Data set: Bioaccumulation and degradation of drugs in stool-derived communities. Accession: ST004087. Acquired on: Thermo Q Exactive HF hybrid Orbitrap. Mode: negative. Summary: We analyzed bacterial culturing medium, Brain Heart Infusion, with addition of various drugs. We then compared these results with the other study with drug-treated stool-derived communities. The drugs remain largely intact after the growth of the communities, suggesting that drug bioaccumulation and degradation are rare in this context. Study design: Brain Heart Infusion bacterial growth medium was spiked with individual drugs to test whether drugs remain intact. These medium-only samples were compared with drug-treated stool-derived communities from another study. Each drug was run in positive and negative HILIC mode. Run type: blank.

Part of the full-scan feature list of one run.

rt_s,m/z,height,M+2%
20,233.9300,1.7e5,-
20,255.8223,1.6e5,-
20,257.8193,1.6e5,-
20,116.9201,1.3e5,-
20,275.8799,1.3e5,-
20,265.8512,1.2e5,-
20,221.9028,1.2e5,-
20,188.9410,1.2e5,-
20,290.8540,1.1e5,-
20,219.8453,8.8e4,-
20,145.9230,8.5e4,-
20,113.9255,7.9e4,-
20,174.9257,7.5e4,-
20,190.9781,7.3e4,-
20,163.8968,7.1e4,-
20,165.0745,7.0e4,-
20,229.9161,6.1e4,-
20,146.9706,5.9e4,-
20,118.9234,5.6e4,-
20,341.8361,5.2e4,-
20,212.9158,5.0e4,-
20,482.7899,4.6e4,-
20,245.9474,4.6e4,-
20,145.9301,4.5e4,-
20,223.9000,4.4e4,-
20,171.9314,4.2e4,-
20,147.9263,4.1e4,-
20,108.9349,3.6e4,-
20,135.0445,3.5e4,-
20,115.0029,3.3e4,-
20,190.9382,3.2e4,-
20,335.8622,3.0e4,-
21,140.9854,1.9e5,-
21,129.9356,1.8e5,-
21,349.8676,1.7e5,-
21,114.0188,7.5e4,-
21,91.0187,7.4e4,-
21,315.8334,6.3e4,-
21,194.9050,6.2e4,-
21,335.8915,6.1e4,-
